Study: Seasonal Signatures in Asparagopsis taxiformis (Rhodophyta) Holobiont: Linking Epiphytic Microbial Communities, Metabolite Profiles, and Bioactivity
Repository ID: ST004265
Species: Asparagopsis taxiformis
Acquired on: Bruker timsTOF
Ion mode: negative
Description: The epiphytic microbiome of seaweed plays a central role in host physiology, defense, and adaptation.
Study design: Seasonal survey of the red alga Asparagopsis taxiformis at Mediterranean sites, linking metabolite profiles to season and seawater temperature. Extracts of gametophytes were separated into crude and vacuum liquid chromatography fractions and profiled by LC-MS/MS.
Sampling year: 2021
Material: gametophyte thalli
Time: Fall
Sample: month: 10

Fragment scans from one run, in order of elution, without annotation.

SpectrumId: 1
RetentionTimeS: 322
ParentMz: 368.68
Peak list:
126.90 : 37
158.84 : 100
160.84 : 46

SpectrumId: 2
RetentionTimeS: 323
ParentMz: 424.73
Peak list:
126.91 : 5
270.82 : 14
272.82 : 4
341.82 : 4
342.81 : 4
350.75 : 23
351.75 : 16
352.75 : 100
353.75 : 7
354.75 : 17
422.74 : 5
424.73 : 35

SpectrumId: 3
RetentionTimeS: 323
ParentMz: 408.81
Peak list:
254.75 : 100

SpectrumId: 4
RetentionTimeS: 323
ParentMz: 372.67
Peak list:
158.84 : 32
160.84 : 100
162.84 : 36
240.75 : 8
302.85 : 7

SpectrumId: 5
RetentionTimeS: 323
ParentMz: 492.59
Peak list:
126.91 : 100
332.83 : 53

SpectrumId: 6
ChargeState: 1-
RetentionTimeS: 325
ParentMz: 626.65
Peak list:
113.99 : 3
114.98 : 15
126.91 : 100
199.98 : 4
208.91 : 3
236.91 : 3
278.90 : 2
280.89 : 6
290.82 : 22
292.81 : 31
405.81 : 5
406.81 : 38
407.81 : 16
408.81 : 64
409.81 : 4

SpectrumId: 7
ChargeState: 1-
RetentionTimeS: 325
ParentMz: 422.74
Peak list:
126.91 : 5
190.92 : 2
235.11 : 3
262.90 : 2
268.83 : 4
269.83 : 2
270.82 : 11
310.65 : 2
342.81 : 8
343.82 : 6
344.81 : 3
348.75 : 7
349.75 : 8
350.75 : 100
351.75 : 15
352.75 : 47
422.73 : 11

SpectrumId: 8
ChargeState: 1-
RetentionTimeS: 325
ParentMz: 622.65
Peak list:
113.99 : 4
114.98 : 13
126.91 : 100
199.98 : 4
199.99 : 3
234.91 : 3
277.89 : 3
278.90 : 5
279.91 : 3
290.82 : 45
292.82 : 9
334.82 : 2
405.81 : 18
406.81 : 62
407.81 : 8
408.81 : 18

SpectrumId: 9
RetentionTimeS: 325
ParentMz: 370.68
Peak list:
158.84 : 55
160.84 : 100

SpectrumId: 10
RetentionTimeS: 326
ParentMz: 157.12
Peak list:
116.95 : 49
157.12 : 100

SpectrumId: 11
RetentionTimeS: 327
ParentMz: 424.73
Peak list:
268.83 : 7
270.83 : 8
271.83 : 7
272.82 : 13
345.82 : 7
350.75 : 21
351.75 : 46
352.75 : 100
353.75 : 10
354.75 : 25
422.73 : 10
424.74 : 18

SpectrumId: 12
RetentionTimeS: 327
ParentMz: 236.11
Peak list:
236.11 : 100

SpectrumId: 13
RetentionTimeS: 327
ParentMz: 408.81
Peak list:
303.13 : 100

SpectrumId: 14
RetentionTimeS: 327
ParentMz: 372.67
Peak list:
126.91 : 7
158.85 : 23
160.84 : 100
162.84 : 35

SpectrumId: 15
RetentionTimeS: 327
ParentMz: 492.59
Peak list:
126.90 : 100

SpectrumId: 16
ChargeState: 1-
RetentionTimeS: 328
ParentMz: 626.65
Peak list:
113.99 : 3
114.99 : 13
126.91 : 100
199.98 : 4
200.98 : 4
278.89 : 2
278.90 : 3
279.90 : 3
280.90 : 5
290.82 : 15
291.82 : 3
292.81 : 31
405.81 : 4
406.81 : 33
407.81 : 16
408.81 : 59
409.81 : 5
626.65 : 2

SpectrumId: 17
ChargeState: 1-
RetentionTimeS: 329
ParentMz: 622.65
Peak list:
113.99 : 7
114.98 : 23
126.91 : 100
199.98 : 6
206.91 : 3
234.90 : 4
277.90 : 3
278.90 : 5
290.82 : 38
292.81 : 14
405.81 : 21
406.81 : 61
407.81 : 10
408.81 : 17

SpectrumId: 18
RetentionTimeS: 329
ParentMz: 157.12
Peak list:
116.95 : 100

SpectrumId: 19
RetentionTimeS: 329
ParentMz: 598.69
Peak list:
126.90 : 88
176.01 : 82
203.00 : 88
310.94 : 100

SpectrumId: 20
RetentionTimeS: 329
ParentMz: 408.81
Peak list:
176.99 : 100

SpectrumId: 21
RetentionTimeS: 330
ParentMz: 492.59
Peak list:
126.91 : 100
288.80 : 41

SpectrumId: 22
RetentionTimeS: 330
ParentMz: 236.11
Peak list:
192.11 : 100

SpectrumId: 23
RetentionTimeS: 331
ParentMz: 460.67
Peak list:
126.91 : 100
359.82 : 82

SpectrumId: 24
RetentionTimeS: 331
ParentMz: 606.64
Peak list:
114.98 : 22
126.91 : 100
186.97 : 19
233.91 : 25
234.91 : 62
235.90 : 17
236.90 : 36
278.89 : 25
278.90 : 40
280.89 : 15
357.82 : 23
358.82 : 27
359.81 : 43
361.81 : 26
479.73 : 26
480.74 : 25
481.66 : 17
481.73 : 18

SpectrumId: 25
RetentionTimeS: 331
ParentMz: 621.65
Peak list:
113.99 : 10
114.98 : 14
126.91 : 100
194.91 : 2
198.98 : 3
199.98 : 4
206.91 : 4
212.93 : 3
277.90 : 4
278.90 : 4
278.91 : 2
290.82 : 53
292.81 : 8
405.81 : 39
406.81 : 80
407.81 : 14
408.80 : 2
621.40 : 3

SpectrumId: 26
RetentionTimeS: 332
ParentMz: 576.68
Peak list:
113.99 : 53
114.99 : 91
126.91 : 100
216.83 : 14
234.90 : 23
236.90 : 21
240.84 : 15
244.83 : 33
262.90 : 23
264.90 : 16
270.82 : 30
271.83 : 26
277.89 : 17
312.82 : 19
313.82 : 35
314.82 : 65
316.81 : 31
362.86 : 16

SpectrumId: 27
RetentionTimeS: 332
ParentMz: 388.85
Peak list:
114.98 : 12
163.92 : 8
221.16 : 10
315.87 : 13
316.86 : 100
317.87 : 21
318.86 : 25

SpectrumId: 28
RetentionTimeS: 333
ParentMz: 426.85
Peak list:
207.99 : 86
235.96 : 100
236.97 : 81

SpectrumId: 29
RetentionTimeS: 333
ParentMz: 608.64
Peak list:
114.98 : 16
126.90 : 31
186.97 : 46
233.91 : 18
235.91 : 35
236.90 : 56
278.89 : 27
279.90 : 15
280.89 : 62
314.82 : 17
315.82 : 21
358.82 : 14
359.81 : 100
360.81 : 18
361.81 : 44
479.73 : 34
481.73 : 50
482.73 : 15

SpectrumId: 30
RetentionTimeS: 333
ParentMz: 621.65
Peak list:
113.99 : 10
114.98 : 18
126.90 : 100
195.90 : 2
198.97 : 3
198.98 : 6
277.90 : 3
278.89 : 5
279.90 : 2
280.89 : 2
290.82 : 43
292.81 : 6
405.81 : 29
406.81 : 66
407.81 : 12
408.80 : 6

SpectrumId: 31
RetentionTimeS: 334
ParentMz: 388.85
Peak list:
114.99 : 13
132.96 : 8
315.87 : 26
316.87 : 100
317.87 : 16
318.86 : 11
318.87 : 12
388.85 : 18

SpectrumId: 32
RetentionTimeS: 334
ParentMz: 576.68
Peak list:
113.99 : 29
114.98 : 100
126.91 : 43
214.83 : 17
236.90 : 26
244.83 : 27
262.90 : 19
263.90 : 13
264.90 : 55
269.83 : 17
270.83 : 60
272.82 : 43
312.82 : 25
313.82 : 22
314.81 : 69
315.82 : 23
396.74 : 13
406.81 : 13

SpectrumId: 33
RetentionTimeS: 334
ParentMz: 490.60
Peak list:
126.90 : 100

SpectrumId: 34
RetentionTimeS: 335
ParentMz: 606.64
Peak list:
114.98 : 40
126.91 : 92
185.97 : 15
186.97 : 67
234.91 : 62
235.91 : 14
236.90 : 27
278.90 : 50
280.89 : 24
356.81 : 14
357.81 : 28
358.82 : 30
359.81 : 100
361.81 : 19
478.73 : 17
479.73 : 58
480.74 : 27
481.73 : 35

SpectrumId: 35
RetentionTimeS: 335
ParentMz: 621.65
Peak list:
113.99 : 12
114.98 : 22
126.90 : 100
199.98 : 6
207.91 : 2
234.91 : 2
242.90 : 4
277.90 : 4
278.89 : 9
278.91 : 2
279.90 : 5
290.82 : 46
292.81 : 10
405.81 : 42
406.81 : 82
407.81 : 12
408.81 : 5

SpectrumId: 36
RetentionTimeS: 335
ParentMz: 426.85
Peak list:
126.91 : 100
181.01 : 52
236.97 : 50
354.74 : 58

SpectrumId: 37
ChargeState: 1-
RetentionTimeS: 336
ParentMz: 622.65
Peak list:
113.99 : 7
114.98 : 26
126.91 : 100
194.91 : 2
199.98 : 3
206.91 : 3
242.90 : 2
277.90 : 3
278.90 : 9
279.91 : 4
280.89 : 4
290.82 : 39
292.81 : 15
405.81 : 25
406.81 : 77
407.81 : 10
408.81 : 23

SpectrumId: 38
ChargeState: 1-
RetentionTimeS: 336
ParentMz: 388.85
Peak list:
114.98 : 13
120.91 : 7
170.98 : 6
315.87 : 33
316.86 : 100
317.87 : 24
318.86 : 40
388.85 : 16

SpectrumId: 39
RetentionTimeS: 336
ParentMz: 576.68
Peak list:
113.99 : 40
114.98 : 100
126.91 : 38
190.92 : 26
234.91 : 21
236.90 : 41
262.90 : 30
264.90 : 38
268.83 : 19
270.82 : 37
272.82 : 52
312.81 : 32
313.82 : 45
314.82 : 92
315.82 : 19
316.81 : 28
316.81 : 41
394.74 : 17

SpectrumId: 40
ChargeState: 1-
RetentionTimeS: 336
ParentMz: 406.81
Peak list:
126.90 : 100

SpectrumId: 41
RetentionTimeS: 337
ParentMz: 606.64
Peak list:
113.99 : 30
114.98 : 54
126.90 : 74
186.97 : 53
234.90 : 36
236.90 : 26
277.90 : 11
278.90 : 41
280.90 : 20
357.82 : 31
358.82 : 27
359.81 : 100
360.81 : 11
361.81 : 16
478.73 : 19
479.73 : 45
480.73 : 12
481.73 : 21

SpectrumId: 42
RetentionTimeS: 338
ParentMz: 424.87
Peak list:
352.75 : 100

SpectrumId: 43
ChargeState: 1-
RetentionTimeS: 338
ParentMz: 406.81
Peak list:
114.98 : 86
126.90 : 100

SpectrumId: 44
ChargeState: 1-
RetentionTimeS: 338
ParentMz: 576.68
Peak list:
113.99 : 24
114.98 : 100
126.91 : 26
190.91 : 16
236.90 : 23
262.90 : 22
264.90 : 21
268.83 : 28
269.83 : 21
270.83 : 41
272.82 : 31
312.82 : 19
313.82 : 30
314.81 : 76
315.81 : 25
316.81 : 36
362.86 : 23
394.74 : 16

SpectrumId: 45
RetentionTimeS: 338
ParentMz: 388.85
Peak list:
114.99 : 9
126.91 : 10
244.83 : 7
270.84 : 9
315.86 : 7
315.87 : 13
316.86 : 100
318.85 : 9
318.86 : 27
388.85 : 17

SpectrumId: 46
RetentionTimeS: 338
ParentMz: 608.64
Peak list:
114.98 : 100
126.91 : 79
186.97 : 80
216.83 : 29
234.91 : 46
235.91 : 50
236.91 : 81
278.89 : 42
279.90 : 61
280.89 : 65
357.81 : 27
359.81 : 90
360.81 : 59
361.81 : 41
479.73 : 41
480.73 : 28
481.73 : 81
483.72 : 27

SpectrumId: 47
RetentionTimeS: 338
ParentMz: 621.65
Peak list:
113.99 : 7
114.98 : 11
126.91 : 100
198.98 : 3
199.98 : 4
234.91 : 4
242.90 : 3
277.89 : 3
277.90 : 3
278.89 : 6
279.91 : 2
290.82 : 54
292.81 : 6
330.83 : 2
405.81 : 39
406.81 : 73
407.81 : 15
408.81 : 5

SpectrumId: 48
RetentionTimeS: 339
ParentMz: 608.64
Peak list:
114.98 : 42
126.90 : 77
186.97 : 77
234.91 : 39
236.90 : 87
278.90 : 40
280.89 : 39
316.81 : 15
357.81 : 16
358.81 : 16
359.81 : 100
360.81 : 16
361.81 : 51
390.79 : 15
479.73 : 23
480.73 : 27
481.73 : 59
483.73 : 17

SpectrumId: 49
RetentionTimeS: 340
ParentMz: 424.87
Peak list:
352.74 : 100

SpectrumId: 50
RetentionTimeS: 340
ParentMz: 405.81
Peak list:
126.91 : 100

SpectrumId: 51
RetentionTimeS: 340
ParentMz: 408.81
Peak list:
357.10 : 100

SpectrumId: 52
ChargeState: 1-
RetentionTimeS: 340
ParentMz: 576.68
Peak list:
113.99 : 28
114.98 : 91
126.90 : 20
190.92 : 14
194.91 : 17
234.90 : 16
235.91 : 12
236.90 : 22
262.90 : 25
264.90 : 34
270.82 : 30
272.82 : 18
312.82 : 21
313.82 : 15
314.81 : 100
315.81 : 15
316.81 : 33
396.74 : 11

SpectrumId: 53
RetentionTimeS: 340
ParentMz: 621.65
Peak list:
113.99 : 7
114.98 : 26
126.90 : 100
194.91 : 5
198.98 : 4
199.98 : 4
205.91 : 3
206.91 : 5
277.90 : 5
278.90 : 7
279.90 : 8
290.82 : 60
292.81 : 6
334.82 : 2
405.81 : 32
406.81 : 92
407.81 : 14
408.80 : 8

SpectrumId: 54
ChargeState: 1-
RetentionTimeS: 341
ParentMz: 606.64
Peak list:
114.98 : 47
126.91 : 67
185.97 : 25
186.97 : 38
233.91 : 16
234.91 : 59
235.91 : 21
236.90 : 48
278.90 : 30
280.89 : 29
357.81 : 48
358.81 : 23
359.81 : 100
360.81 : 16
361.81 : 33
478.74 : 14
479.73 : 38
481.73 : 40

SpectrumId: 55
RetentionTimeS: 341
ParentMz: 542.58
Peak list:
126.90 : 100

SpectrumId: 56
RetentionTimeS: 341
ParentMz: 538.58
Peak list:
126.90 : 100
252.75 : 39
254.75 : 61
298.92 : 81

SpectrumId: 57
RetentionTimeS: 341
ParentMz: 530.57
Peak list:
126.91 : 14
224.87 : 6
226.88 : 7
248.76 : 16
250.75 : 100
252.75 : 53
254.75 : 8
312.81 : 4
368.74 : 6
370.73 : 12
372.74 : 8
419.83 : 5

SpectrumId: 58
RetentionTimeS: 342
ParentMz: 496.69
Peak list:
113.99 : 38
114.98 : 100
126.90 : 66
136.08 : 19
280.91 : 35

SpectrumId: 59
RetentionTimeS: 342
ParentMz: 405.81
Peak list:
126.91 : 100

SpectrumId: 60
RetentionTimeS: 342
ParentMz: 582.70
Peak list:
113.99 : 12
114.98 : 31
126.90 : 100
192.95 : 7
199.98 : 7
200.98 : 8
246.87 : 10
248.86 : 8
264.90 : 9
272.83 : 11
292.81 : 15
362.82 : 10
362.86 : 13
364.86 : 15
398.74 : 13
406.81 : 14
407.82 : 10
408.81 : 23

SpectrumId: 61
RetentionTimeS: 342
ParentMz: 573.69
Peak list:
113.99 : 47
114.98 : 100
126.91 : 15
190.91 : 22
194.91 : 15
196.91 : 19
214.84 : 12
216.83 : 13
234.91 : 16
261.91 : 18
262.90 : 65
268.83 : 57
270.83 : 34
311.82 : 20
312.82 : 68
313.82 : 30
314.82 : 48
315.82 : 15

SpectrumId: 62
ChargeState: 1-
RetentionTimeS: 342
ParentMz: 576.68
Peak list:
113.99 : 21
114.98 : 100
126.90 : 26
192.91 : 15
194.91 : 12
234.91 : 22
236.90 : 18
262.90 : 27
264.90 : 29
268.83 : 13
269.83 : 12
270.82 : 41
272.82 : 13
312.82 : 15
313.82 : 21
314.81 : 81
316.81 : 36
396.74 : 18

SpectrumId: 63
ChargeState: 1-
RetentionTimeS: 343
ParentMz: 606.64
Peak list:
113.99 : 16
114.98 : 38
126.91 : 57
186.97 : 64
234.91 : 53
235.91 : 11
236.90 : 46
278.90 : 37
279.90 : 18
280.89 : 34
357.81 : 49
358.82 : 40
359.81 : 100
361.81 : 14
478.74 : 13
479.73 : 30
480.74 : 12
481.73 : 47

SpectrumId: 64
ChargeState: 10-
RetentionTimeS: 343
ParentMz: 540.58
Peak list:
126.90 : 61
202.26 : 10
240.83 : 10
286.74 : 10
298.92 : 58
300.91 : 53
336.86 : 13
378.75 : 14
380.75 : 23
382.74 : 19
458.65 : 25
460.65 : 33
538.58 : 67
538.80 : 14
540.58 : 100
540.81 : 12
542.58 : 89
1282.90 : 10

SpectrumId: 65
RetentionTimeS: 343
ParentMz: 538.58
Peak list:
126.90 : 100
252.76 : 20
254.75 : 23
298.92 : 39
300.92 : 20
538.81 : 20
538.91 : 17

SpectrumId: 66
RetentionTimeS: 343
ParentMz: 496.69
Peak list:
114.99 : 37
126.91 : 100
164.92 : 27
250.94 : 21
280.91 : 27

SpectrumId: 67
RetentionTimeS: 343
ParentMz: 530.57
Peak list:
107.50 : 4
114.99 : 6
126.91 : 9
225.88 : 3
248.76 : 24
250.75 : 100
252.75 : 70
254.75 : 6
268.87 : 5
269.87 : 5
270.86 : 3
330.75 : 5
368.74 : 3
370.74 : 5
372.74 : 8
419.83 : 5
530.57 : 4

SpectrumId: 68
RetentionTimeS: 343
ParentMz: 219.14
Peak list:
174.84 : 14
219.14 : 100

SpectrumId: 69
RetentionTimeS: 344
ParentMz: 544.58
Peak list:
126.91 : 100
300.92 : 17

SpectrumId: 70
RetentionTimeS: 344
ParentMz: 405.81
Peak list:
126.90 : 100
167.16 : 54

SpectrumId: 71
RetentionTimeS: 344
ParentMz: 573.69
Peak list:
113.99 : 40
114.98 : 100
126.91 : 37
190.92 : 17
194.91 : 19
216.83 : 11
234.91 : 40
261.91 : 16
262.90 : 50
264.90 : 31
268.83 : 29
270.83 : 37
311.82 : 19
312.82 : 91
313.82 : 60
314.82 : 86
392.74 : 17
394.74 : 18

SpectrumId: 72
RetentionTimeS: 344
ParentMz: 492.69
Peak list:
126.91 : 100
149.06 : 52

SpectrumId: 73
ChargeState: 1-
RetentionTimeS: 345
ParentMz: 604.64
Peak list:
114.98 : 43
126.90 : 100
185.97 : 27
186.97 : 34
233.91 : 19
234.91 : 85
236.91 : 23
277.90 : 27
278.89 : 57
279.90 : 30
280.89 : 21
356.81 : 23
357.81 : 96
358.81 : 37
359.81 : 53
477.74 : 31
478.74 : 39
479.73 : 64

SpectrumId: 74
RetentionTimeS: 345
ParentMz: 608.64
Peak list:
114.98 : 39
126.91 : 39
186.97 : 52
234.91 : 40
235.91 : 17
236.90 : 71
278.90 : 28
280.89 : 49
316.81 : 15
358.82 : 18
359.81 : 100
360.81 : 14
361.81 : 48
390.79 : 16
479.73 : 21
481.73 : 48
482.73 : 14
608.63 : 16
